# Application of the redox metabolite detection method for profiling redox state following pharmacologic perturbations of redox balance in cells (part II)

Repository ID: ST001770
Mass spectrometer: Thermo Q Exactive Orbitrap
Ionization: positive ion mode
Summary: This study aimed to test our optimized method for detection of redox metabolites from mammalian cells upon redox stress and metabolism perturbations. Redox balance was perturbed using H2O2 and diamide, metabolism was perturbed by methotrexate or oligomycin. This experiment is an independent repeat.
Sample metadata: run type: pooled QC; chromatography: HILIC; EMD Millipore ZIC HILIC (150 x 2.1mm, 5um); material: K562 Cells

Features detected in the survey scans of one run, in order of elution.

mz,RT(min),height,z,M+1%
360.139,11.59,5.3e4,-,-
177.113,11.59,4.8e4,-,-
300.891,11.59,4.8e4,-,-
192.050,11.63,2.2e5,-,-
706.224,11.63,1.4e5,-,-
262.138,11.63,8.4e4,-,-
706.511,11.63,8.1e4,-,-
380.857,11.63,6.9e4,-,-
414.883,11.63,6.5e4,-,-
382.865,11.63,6.4e4,-,-
372.951,11.63,5.6e4,-,-
169.122,11.63,5.6e4,-,-
290.097,11.63,4.9e4,-,-
430.861,11.63,4.8e4,-,-
142.948,11.67,5.2e5,-,-
262.906,11.67,2.0e5,-,-
340.080,11.67,2.0e5,-,-
164.930,11.67,1.1e5,-,-
172.097,11.67,5.7e4,-,-
179.990,11.67,5.0e4,-,-
259.956,11.67,4.8e4,-,-
618.198,11.70,1.6e5,-,-
618.323,11.70,1.4e5,-,-
206.055,11.70,1.1e5,-,-
357.933,11.70,6.1e4,-,-
371.264,11.70,5.2e4,-,-
205.154,11.74,7.9e5,1,10
201.984,11.74,1.5e5,-,-
151.112,11.74,7.9e4,-,-
173.103,11.74,5.9e4,-,-
434.333,11.74,5.8e4,-,-
399.346,11.74,5.5e4,-,-
823.594,11.74,4.8e4,-,-
192.138,11.74,4.7e4,-,-
168.989,11.78,3.5e5,-,-
617.947,11.78,2.7e5,-,-
238.037,11.78,2.6e5,-,-
617.822,11.78,2.0e5,-,-
340.267,11.78,1.9e5,-,-
150.979,11.78,1.8e5,-,-
467.996,11.78,1.8e5,-,-
212.953,11.78,1.7e5,-,-
489.965,11.78,1.2e5,-,-
705.938,11.78,9.4e4,-,-
163.075,11.78,7.0e4,-,-
761.586,11.78,4.8e4,-,-
307.082,11.81,1.1e6,2,25
635.140,11.81,7.9e5,1,23
454.096,11.81,3.3e5,1,17
234.076,11.81,3.0e5,-,-
158.165,11.81,3.0e5,-,-
399.144,11.81,1.9e5,1,18
190.971,11.81,1.8e5,-,-
706.368,11.81,1.5e5,-,-
147.168,11.81,1.2e5,-,-
309.165,11.81,1.2e5,-,-
308.080,11.81,1.1e5,-,-
669.078,11.81,7.2e4,-,-
488.357,11.81,5.4e4,-,-
332.911,11.81,5.3e4,-,-
193.158,11.81,5.2e4,-,-
261.120,11.81,4.8e4,-,-
532.384,11.81,4.8e4,-,-
277.102,11.85,5.7e5,1,12
657.123,11.85,1.7e5,-,-
619.165,11.85,9.7e4,-,-
476.078,11.85,7.1e4,-,-
72.081,11.85,5.6e4,-,-
733.105,11.85,5.3e4,-,-
112.112,11.85,5.2e4,-,-
749.081,11.85,4.9e4,-,-
147.113,11.89,3.4e5,-,-
590.089,11.89,3.3e5,1,18
129.138,11.89,2.2e5,-,-
259.092,11.89,1.8e5,-,-
130.086,11.89,1.7e5,-,-
612.071,11.89,7.5e4,-,-
164.067,11.89,6.9e4,-,-
444.031,11.92,5.3e5,1,12
298.186,11.92,1.4e5,-,-
129.102,11.92,9.4e4,-,-
164.128,11.92,9.2e4,-,-
466.013,11.92,7.3e4,-,-
300.983,11.92,5.1e4,-,-
285.068,11.96,1.5e5,-,-
271.053,11.96,1.1e5,-,-
198.128,11.96,4.9e4,-,-
299.013,12.00,1.8e5,-,-
706.081,12.00,1.5e5,-,-
702.897,12.00,1.2e5,-,-
212.083,12.00,9.5e4,-,-
152.128,12.00,8.6e4,-,-
257.153,12.00,8.4e4,-,-
648.886,12.00,5.6e4,-,-
200.184,12.00,5.0e4,-,-
339.263,12.03,8.8e5,-,-
245.076,12.03,6.6e5,1,12
284.196,12.03,6.4e5,1,15
626.902,12.03,2.0e5,-,-
528.940,12.03,1.5e5,-,-
289.139,12.03,8.9e4,-,-
253.102,12.03,7.6e4,-,-
322.076,12.03,7.5e4,-,-
150.112,12.03,5.7e4,-,-
576.410,12.03,5.0e4,-,-
249.071,12.07,9.6e5,1,8
524.955,12.07,5.8e5,1,16
338.341,12.07,5.7e5,-,-
194.084,12.07,4.4e5,-,-
604.921,12.07,4.1e5,1,28
277.031,12.07,2.6e5,-,-
528.925,12.07,2.5e5,1,22
154.044,12.07,2.2e5,-,-
499.002,12.07,1.8e5,-,-
563.948,12.07,1.8e5,-,-
313.175,12.07,1.2e5,-,-
520.970,12.07,1.1e5,-,-
184.065,12.07,1.0e5,-,-
724.870,12.07,1.0e5,-,-
215.094,12.07,8.2e4,-,-
620.897,12.07,7.7e4,-,-
138.055,12.07,7.0e4,-,-
170.057,12.07,6.7e4,-,-
278.202,12.07,6.2e4,-,-
337.008,12.07,5.8e4,-,-
285.184,12.07,5.7e4,-,-
220.117,12.07,5.2e4,-,-
664.459,12.07,4.9e4,-,-
374.062,12.07,4.9e4,-,-
547.971,12.10,9.9e5,1,26
259.021,12.10,7.2e5,1,7
523.971,12.10,6.5e5,1,20
383.399,12.10,1.9e5,-,-
142.938,12.10,1.8e5,-,-
322.089,12.10,1.7e5,-,-
990.914,12.10,1.2e5,-,-
288.083,12.10,9.2e4,-,-
719.914,12.10,8.4e4,-,-
97.027,12.10,7.8e4,-,-
627.938,12.10,5.7e4,-,-
325.042,12.10,5.5e4,-,-
213.015,12.10,5.1e4,-,-
310.008,12.14,9.4e5,1,7
621.938,12.14,6.6e5,1,21
292.981,12.14,5.7e5,-,-
338.039,12.14,3.2e5,-,-
176.994,12.14,2.3e5,-,-
225.016,12.14,1.7e5,-,-
314.963,12.14,1.6e5,-,-
339.344,12.14,1.6e5,-,-
422.035,12.14,1.6e5,-,-
212.043,12.14,1.5e5,-,-
405.008,12.14,1.4e5,-,-
968.942,12.14,1.1e5,-,-
97.029,12.14,1.1e5,-,-
137.983,12.14,1.0e5,-,-
522.921,12.14,9.6e4,-,-
204.086,12.14,9.4e4,-,-
637.915,12.14,9.2e4,-,-
724.071,12.14,9.0e4,-,-
218.974,12.14,8.6e4,-,-
642.871,12.14,7.8e4,-,-
190.034,12.14,7.0e4,-,-
540.933,12.14,6.9e4,-,-
208.045,12.14,5.6e4,-,-
109.028,12.14,5.5e4,-,-
193.133,12.14,4.8e4,-,-
193.034,12.18,3.7e5,-,-
243.026,12.18,2.8e5,-,-
417.969,12.18,2.5e5,-,-
139.002,12.18,2.4e5,-,-
175.023,12.18,2.3e5,-,-
386.060,12.18,2.2e5,-,-
147.029,12.18,2.0e5,-,-
264.071,12.18,1.9e5,-,-
127.039,12.18,1.7e5,-,-
129.018,12.18,1.6e5,-,-
212.107,12.18,1.3e5,-,-
202.997,12.18,1.1e5,-,-
312.970,12.18,1.1e5,-,-
723.929,12.18,9.2e4,-,-
207.005,12.18,8.2e4,-,-
152.056,12.18,7.4e4,-,-
340.018,12.18,7.1e4,-,-
530.033,12.18,6.3e4,-,-
111.007,12.18,5.9e4,-,-
292.941,12.18,5.9e4,-,-
225.071,12.18,5.8e4,-,-
238.092,12.21,4.0e5,-,-
824.970,12.21,1.7e5,-,-
320.060,12.21,8.8e4,-,-
364.202,12.21,8.1e4,-,-
378.958,12.21,5.7e4,-,-
309.128,12.21,5.3e4,-,-
384.077,12.21,5.2e4,-,-
169.133,12.21,5.0e4,-,-
185.070,12.21,4.8e4,-,-
362.984,12.25,1.1e6,1,7
256.030,12.25,4.2e5,1,12
297.056,12.25,2.5e5,1,18
846.941,12.25,1.9e5,1,26
698.970,12.25,1.5e5,-,-
482.934,12.25,1.2e5,-,-
274.040,12.25,1.1e5,-,-
868.922,12.25,1.1e5,-,-
439.938,12.25,1.1e5,-,-
680.997,12.25,7.6e4,-,-
213.094,12.25,6.9e4,-,-
340.062,12.25,6.8e4,-,-
761.586,12.25,6.1e4,-,-
230.990,12.25,6.0e4,-,-
372.065,12.25,5.4e4,-,-
172.169,12.29,6.9e4,-,-
702.980,12.29,6.7e4,-,-
464.080,12.32,1.3e5,-,-
150.112,12.32,6.7e4,-,-
628.065,12.36,6.0e4,-,-
400.969,12.36,5.6e4,-,-
143.039,12.36,5.1e4,-,-
710.363,12.39,3.8e5,-,-
606.084,12.39,3.7e5,1,17
416.985,12.39,7.5e4,-,-
290.268,12.39,5.3e4,-,-
570.998,12.39,5.2e4,-,-
384.402,12.39,5.2e4,-,-
139.018,12.39,4.7e4,-,-
710.076,12.43,9.3e5,-,-
621.317,12.43,5.6e5,-,-
621.443,12.43,5.1e5,-,-
621.568,12.43,4.3e5,-,-
709.647,12.43,2.8e5,-,-
191.139,12.43,1.7e5,-,-
621.067,12.43,1.7e5,-,-
621.818,12.43,1.4e5,-,-
371.013,12.43,1.1e5,-,-
845.956,12.43,8.6e4,-,-
282.221,12.43,7.4e4,-,-
823.985,12.43,7.1e4,-,-
365.206,12.43,6.2e4,-,-
351.150,12.43,6.0e4,-,-
200.184,12.43,5.4e4,-,-
706.368,12.43,5.1e4,-,-
139.112,12.43,4.8e4,-,-
369.249,12.47,9.4e5,-,-
709.933,12.47,8.6e5,-,-
709.790,12.47,7.2e5,-,-
306.092,12.47,3.1e5,-,-
710.506,12.47,3.0e5,-,-
621.693,12.47,2.0e5,-,-
185.128,12.47,1.8e5,-,-
603.937,12.47,1.7e5,-,-
353.002,12.47,1.7e5,-,-
527.940,12.47,1.4e5,-,-
521.937,12.47,1.1e5,-,-
522.987,12.47,1.1e5,-,-
617.063,12.47,9.6e4,-,-
112.050,12.47,8.2e4,-,-
328.074,12.47,7.8e4,-,-
625.919,12.47,7.7e4,-,-
546.986,12.47,7.7e4,-,-
404.025,12.47,7.2e4,-,-
712.077,12.47,6.3e4,-,-
127.061,12.47,6.1e4,-,-
167.106,12.47,5.9e4,-,-
697.986,12.47,5.3e4,-,-
120.055,12.47,5.1e4,-,-
163.107,12.47,5.0e4,-,-
543.919,12.47,4.9e4,-,-
219.195,12.47,4.8e4,-,-
710.219,12.50,7.2e5,-,-
70.065,12.50,2.7e5,-,-
616.080,12.50,1.3e5,-,-
495.075,12.50,1.1e5,-,-
157.170,12.50,1.0e5,-,-
638.049,12.50,6.9e4,-,-
517.057,12.50,5.8e4,-,-
621.192,12.54,4.6e5,-,-
344.184,12.54,3.2e5,-,-
155.079,12.54,2.5e5,-,-
370.252,12.54,1.9e5,-,-
710.648,12.54,1.3e5,-,-
177.061,12.54,9.4e4,-,-
172.133,12.54,6.6e4,-,-
149.117,12.54,4.8e4,-,-
275.037,12.58,5.1e4,-,-
270.148,12.61,9.0e4,-,-
163.075,12.61,7.2e4,-,-
170.092,12.61,5.8e4,-,-
828.088,12.65,4.5e5,2,51
357.249,12.65,4.0e5,1,21
179.128,12.65,8.9e4,-,-
710.792,12.65,7.1e4,-,-
287.221,12.65,5.7e4,-,-
392.995,12.65,5.1e4,-,-
424.101,12.68,7.5e5,1,18
189.134,12.68,4.7e5,-,-
446.083,12.68,1.0e5,-,-
165.088,12.68,7.6e4,-,-
239.138,12.72,1.0e6,-,-
828.756,12.72,1.4e5,-,-
296.984,12.72,1.2e5,-,-
154.086,12.72,6.9e4,-,-
235.080,12.72,6.5e4,-,-
440.267,12.72,4.9e4,-,-
225.196,12.72,4.9e4,-,-
383.013,12.72,4.8e4,-,-
827.921,12.76,2.9e5,3,123
828.422,12.76,2.7e5,-,-
206.055,12.76,2.7e5,-,-
384.966,12.76,2.2e5,-,-
464.940,12.76,1.9e5,-,-
181.990,12.76,1.3e5,-,-
322.033,12.76,1.2e5,-,-
236.998,12.76,1.1e5,-,-
291.639,12.76,8.9e4,-,-
259.938,12.76,8.9e4,-,-
402.000,12.76,7.3e4,-,-
176.961,12.76,6.7e4,-,-
284.991,12.76,6.3e4,-,-
993.503,12.76,5.9e4,-,-
455.024,12.76,5.7e4,-,-
333.085,12.76,5.7e4,-,-
626.902,12.76,5.5e4,-,-
216.019,12.76,5.2e4,-,-
243.964,12.79,1.1e6,1,7
144.102,12.79,5.4e5,1,11
304.023,12.79,3.1e5,1,21
320.000,12.79,3.0e5,-,-
278.974,12.79,1.9e5,-,-
483.972,12.79,1.9e5,-,-
827.754,12.79,1.8e5,-,-
345.049,12.79,1.7e5,1,23
360.973,12.79,1.7e5,-,-
477.968,12.79,1.4e5,-,-
382.955,12.79,9.1e4,-,-
232.042,12.79,8.0e4,-,-
398.933,12.79,7.5e4,-,-
406.948,12.79,7.1e4,-,-
461.990,12.79,7.0e4,-,-
406.145,12.79,6.7e4,-,-
436.941,12.79,6.7e4,-,-
281.007,12.79,6.1e4,-,-
454.952,12.79,5.6e4,-,-
403.998,12.79,5.3e4,-,-
193.143,12.79,5.2e4,-,-
562.904,12.79,5.1e4,-,-
663.920,12.79,5.1e4,-,-
230.027,12.79,5.0e4,-,-
383.217,12.79,5.0e4,-,-
142.948,12.83,4.3e5,-,-
988.644,12.83,2.6e5,-,-
442.958,12.83,2.0e5,-,-
988.880,12.83,1.5e5,-,-
243.157,12.83,1.4e5,-,-
262.906,12.83,1.2e5,-,-
376.951,12.83,1.2e5,-,-
499.950,12.83,1.1e5,-,-
458.922,12.83,7.5e4,-,-
316.187,12.83,7.3e4,-,-
220.925,12.83,6.3e4,-,-
237.017,12.83,5.8e4,-,-
214.032,12.83,5.5e4,-,-
234.076,12.87,8.7e5,-,-
130.086,12.87,3.7e5,-,-
988.762,12.87,2.8e5,-,-
988.466,12.87,1.4e5,-,-
363.923,12.87,1.2e5,-,-
988.408,12.87,8.7e4,-,-
250.050,12.87,8.7e4,-,-
183.110,12.87,8.1e4,-,-
203.052,12.87,6.9e4,-,-
306.020,12.87,5.7e4,-,-
679.897,12.87,5.1e4,-,-
158.081,12.87,5.0e4,-,-
399.346,12.87,5.0e4,-,-
160.075,12.90,4.7e5,1,11
933.887,12.90,2.4e5,-,-
933.720,12.90,2.2e5,-,-
261.120,12.90,9.5e4,-,-
212.091,12.90,9.4e4,-,-
985.879,12.90,5.0e4,-,-
210.100,12.90,5.0e4,-,-
933.609,12.94,2.5e5,-,-
933.664,12.94,2.3e5,-,-
175.144,12.94,2.0e5,-,-
988.821,12.94,1.4e5,-,-
177.102,12.94,1.2e5,-,-
884.628,12.94,9.6e4,-,-
933.831,12.97,2.5e5,-,-
884.788,12.97,8.4e4,-,-
302.989,12.97,7.5e4,-,-
164.067,12.97,6.8e4,-,-
287.221,12.97,5.2e4,-,-
319.160,12.97,5.1e4,-,-
150.026,12.97,5.0e4,-,-
365.206,12.97,4.9e4,-,-
422.035,13.01,3.3e5,-,-
933.775,13.01,3.1e5,-,-
625.004,13.01,2.5e5,1,20
988.703,13.01,2.1e5,-,-
